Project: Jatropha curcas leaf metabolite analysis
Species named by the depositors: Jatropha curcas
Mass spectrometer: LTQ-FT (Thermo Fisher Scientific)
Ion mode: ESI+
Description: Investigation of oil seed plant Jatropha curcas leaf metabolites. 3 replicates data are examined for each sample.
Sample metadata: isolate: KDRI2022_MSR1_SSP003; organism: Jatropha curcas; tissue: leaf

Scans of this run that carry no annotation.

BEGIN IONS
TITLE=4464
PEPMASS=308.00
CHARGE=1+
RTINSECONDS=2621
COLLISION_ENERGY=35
174.94 8
180.12 3
201.96 27
208.15 7
209.19 8
244.06 89
245.12 12
265.90 54
279.99 100
END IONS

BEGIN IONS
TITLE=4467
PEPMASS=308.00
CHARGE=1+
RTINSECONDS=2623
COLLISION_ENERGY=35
175.08 8
180.14 3
202.08 27
208.10 7
209.12 9
244.04 88
245.13 12
265.95 56
280.00 100
END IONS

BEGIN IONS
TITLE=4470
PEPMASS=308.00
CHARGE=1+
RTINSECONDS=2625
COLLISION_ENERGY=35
175.11 9
202.00 27
208.10 7
209.17 10
244.04 85
245.05 13
265.96 54
279.99 100
END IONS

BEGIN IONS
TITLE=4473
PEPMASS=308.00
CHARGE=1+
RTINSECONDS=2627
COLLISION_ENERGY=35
175.02 9
180.12 4
202.08 30
208.10 8
209.09 10
238.05 3
244.08 88
245.08 12
265.97 55
280.00 100
END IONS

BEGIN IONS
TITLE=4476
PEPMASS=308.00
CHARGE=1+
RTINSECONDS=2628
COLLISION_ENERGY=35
175.07 9
180.04 4
202.00 29
208.07 8
209.14 9
238.07 3
244.04 87
245.04 12
265.96 54
280.02 100
END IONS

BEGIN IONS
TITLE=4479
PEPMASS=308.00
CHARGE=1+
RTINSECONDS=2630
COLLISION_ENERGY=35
175.04 10
180.10 3
202.01 30
208.08 8
209.09 9
238.07 4
244.06 94
245.11 12
265.96 56
280.01 100
END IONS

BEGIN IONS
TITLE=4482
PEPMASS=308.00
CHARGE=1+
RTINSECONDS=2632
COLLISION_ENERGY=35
175.10 8
180.16 3
202.09 28
208.09 7
209.11 10
244.08 88
245.06 13
265.96 52
280.01 100
END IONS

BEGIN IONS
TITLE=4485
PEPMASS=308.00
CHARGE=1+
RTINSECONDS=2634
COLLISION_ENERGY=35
175.06 9
180.14 4
201.96 27
208.10 7
209.09 9
244.03 82
245.07 12
265.93 49
279.99 100
END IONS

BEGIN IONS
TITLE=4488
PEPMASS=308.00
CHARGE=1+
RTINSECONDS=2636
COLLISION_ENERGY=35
175.06 8
202.03 28
208.06 8
209.17 9
238.02 3
244.06 88
245.14 14
265.93 57
280.01 100
END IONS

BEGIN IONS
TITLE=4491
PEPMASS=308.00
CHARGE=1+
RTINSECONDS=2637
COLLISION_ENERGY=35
175.03 9
180.07 3
202.06 29
208.06 8
209.09 10
244.05 87
245.05 12
265.96 52
280.02 100
END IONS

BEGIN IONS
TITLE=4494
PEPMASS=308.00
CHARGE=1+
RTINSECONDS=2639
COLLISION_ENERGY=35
174.97 8
180.06 4
202.05 29
208.07 7
209.10 9
244.05 90
245.06 13
265.95 53
280.02 100
END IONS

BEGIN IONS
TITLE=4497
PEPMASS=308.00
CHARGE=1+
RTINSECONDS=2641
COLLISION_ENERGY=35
175.00 8
180.12 3
202.02 29
208.09 8
209.11 8
244.04 89
245.07 12
265.96 54
280.02 100
END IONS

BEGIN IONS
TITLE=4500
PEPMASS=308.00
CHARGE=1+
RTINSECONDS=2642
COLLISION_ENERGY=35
175.05 9
202.01 28
208.09 7
209.18 9
244.06 89
245.07 12
265.96 54
279.99 100
END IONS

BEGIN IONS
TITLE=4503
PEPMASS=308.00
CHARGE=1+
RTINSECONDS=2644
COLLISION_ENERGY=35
175.04 7
180.16 3
201.99 28
208.06 7
209.12 9
244.02 85
245.13 12
265.96 53
280.01 100
END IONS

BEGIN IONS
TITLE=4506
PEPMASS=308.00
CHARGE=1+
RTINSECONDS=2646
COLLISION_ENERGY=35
174.93 9
180.08 4
202.08 30
208.08 8
209.14 8
238.07 3
244.04 86
245.03 13
266.02 57
280.00 100
END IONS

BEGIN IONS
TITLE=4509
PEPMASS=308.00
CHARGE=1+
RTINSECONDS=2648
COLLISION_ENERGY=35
175.10 8
180.13 3
201.98 29
208.08 8
209.14 9
244.07 87
245.05 12
265.94 54
280.02 100
END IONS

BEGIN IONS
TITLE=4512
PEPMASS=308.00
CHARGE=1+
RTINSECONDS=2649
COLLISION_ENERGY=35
175.03 9
180.05 3
202.09 28
208.10 7
209.19 10
244.05 87
245.13 12
265.96 52
280.02 100
END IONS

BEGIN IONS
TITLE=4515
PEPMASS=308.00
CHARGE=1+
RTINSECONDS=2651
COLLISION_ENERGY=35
175.10 9
180.10 3
202.00 29
208.07 8
209.11 9
238.07 3
244.03 85
245.06 11
265.94 54
280.00 100
END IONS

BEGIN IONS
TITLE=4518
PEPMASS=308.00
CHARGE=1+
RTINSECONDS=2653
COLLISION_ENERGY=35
175.10 9
180.11 3
202.00 27
208.08 6
209.15 9
244.06 85
245.07 12
265.97 53
280.02 100
END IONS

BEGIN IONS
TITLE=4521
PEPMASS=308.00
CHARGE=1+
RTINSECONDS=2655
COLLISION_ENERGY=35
175.09 8
180.02 4
201.99 28
208.06 7
209.10 9
238.04 3
244.04 89
245.16 11
265.95 54
279.97 100
END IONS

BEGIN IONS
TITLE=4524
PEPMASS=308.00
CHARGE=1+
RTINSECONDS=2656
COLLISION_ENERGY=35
175.08 8
180.19 3
202.05 27
208.09 7
209.10 10
237.99 4
244.04 84
245.06 14
265.91 56
280.00 100
END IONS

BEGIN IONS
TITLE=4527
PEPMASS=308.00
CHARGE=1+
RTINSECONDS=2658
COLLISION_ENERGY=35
175.09 9
180.15 4
202.07 31
208.15 7
209.06 11
244.06 92
245.16 13
265.97 55
280.04 100
END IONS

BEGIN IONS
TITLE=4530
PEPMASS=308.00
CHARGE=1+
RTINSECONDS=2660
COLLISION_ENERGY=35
175.02 8
202.08 27
208.07 8
209.19 9
238.03 3
244.02 89
245.06 12
265.95 53
280.01 100
END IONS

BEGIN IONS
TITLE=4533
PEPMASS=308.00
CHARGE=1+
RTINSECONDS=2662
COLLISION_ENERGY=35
175.01 9
180.05 4
202.06 26
208.08 8
209.19 8
238.00 3
244.03 84
245.13 12
265.95 56
280.01 100
END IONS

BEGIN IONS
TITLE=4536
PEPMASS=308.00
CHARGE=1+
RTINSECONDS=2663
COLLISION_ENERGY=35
175.02 9
180.10 3
201.98 29
208.08 8
209.09 10
244.10 93
245.09 12
265.93 54
280.00 100
END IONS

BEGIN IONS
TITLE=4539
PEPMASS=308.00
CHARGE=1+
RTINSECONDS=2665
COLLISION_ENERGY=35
175.11 8
180.13 3
201.98 28
208.09 8
209.11 9
237.93 3
244.05 92
245.06 13
265.93 53
279.99 100
END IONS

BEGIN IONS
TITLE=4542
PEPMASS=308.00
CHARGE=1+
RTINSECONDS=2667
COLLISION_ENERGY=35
175.01 9
180.15 4
201.99 29
208.13 9
209.21 10
244.08 92
245.07 13
265.92 57
279.97 100
END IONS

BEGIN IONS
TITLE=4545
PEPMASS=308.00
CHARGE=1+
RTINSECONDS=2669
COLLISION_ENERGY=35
174.96 8
180.09 4
202.00 29
208.07 8
209.05 10
238.01 3
244.07 90
245.09 13
265.92 53
280.01 100
END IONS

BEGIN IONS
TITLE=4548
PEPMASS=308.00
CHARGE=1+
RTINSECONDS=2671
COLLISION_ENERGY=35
175.10 9
180.11 4
202.01 29
208.09 8
209.11 9
238.05 3
244.06 92
245.04 13
265.98 59
279.99 100
END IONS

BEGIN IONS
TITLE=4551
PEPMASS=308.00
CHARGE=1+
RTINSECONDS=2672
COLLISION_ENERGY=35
175.02 9
180.10 3
202.08 31
208.08 7
209.19 8
237.95 3
244.05 88
245.07 11
265.97 56
279.99 100
END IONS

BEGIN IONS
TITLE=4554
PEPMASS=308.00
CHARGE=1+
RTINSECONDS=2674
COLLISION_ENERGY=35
175.06 9
180.13 3
202.01 31
208.09 6
209.17 9
244.04 86
245.04 13
265.98 57
279.99 100
END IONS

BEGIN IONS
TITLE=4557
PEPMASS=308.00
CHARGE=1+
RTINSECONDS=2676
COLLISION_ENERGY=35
175.00 9
180.11 4
202.09 29
208.08 6
209.06 8
244.05 88
245.10 12
265.94 54
280.00 100
END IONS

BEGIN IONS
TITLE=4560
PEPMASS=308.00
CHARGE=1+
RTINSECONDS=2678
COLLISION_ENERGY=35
175.01 8
180.11 3
202.01 30
208.08 9
209.14 10
244.07 90
245.05 13
265.95 54
280.01 100
END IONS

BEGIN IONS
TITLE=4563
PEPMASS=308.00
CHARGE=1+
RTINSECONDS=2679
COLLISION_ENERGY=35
175.02 8
180.03 3
202.02 30
208.06 7
209.18 10
244.02 90
245.06 12
265.96 53
280.00 100
END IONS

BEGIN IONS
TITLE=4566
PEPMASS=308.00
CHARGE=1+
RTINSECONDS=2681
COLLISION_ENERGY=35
175.10 8
180.14 4
202.07 27
208.12 8
209.16 9
238.04 4
244.06 93
245.12 14
265.97 55
280.01 100
END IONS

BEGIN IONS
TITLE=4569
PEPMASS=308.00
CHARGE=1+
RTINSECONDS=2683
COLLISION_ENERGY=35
175.00 8
180.15 3
201.99 28
208.09 8
209.12 9
244.02 87
245.05 11
265.96 56
280.06 100
END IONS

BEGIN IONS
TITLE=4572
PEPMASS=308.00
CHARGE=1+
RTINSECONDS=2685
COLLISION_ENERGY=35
175.06 9
180.14 4
202.05 29
208.08 6
209.18 9
244.03 86
245.12 13
266.03 53
280.00 100
END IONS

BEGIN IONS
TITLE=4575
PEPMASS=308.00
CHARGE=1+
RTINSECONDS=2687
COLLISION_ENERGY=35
174.98 8
180.05 3
202.00 28
208.09 8
209.05 9
238.04 3
244.07 92
245.06 13
265.96 55
280.00 100
END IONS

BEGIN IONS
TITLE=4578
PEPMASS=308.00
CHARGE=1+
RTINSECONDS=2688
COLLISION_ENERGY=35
174.94 9
180.14 3
201.98 28
208.07 6
209.13 9
244.03 84
245.04 12
265.95 54
279.99 100
END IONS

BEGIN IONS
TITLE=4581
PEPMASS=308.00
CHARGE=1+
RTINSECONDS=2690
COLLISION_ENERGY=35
174.98 9
202.00 29
208.11 8
209.22 9
244.05 89
245.06 12
265.96 52
280.02 100
END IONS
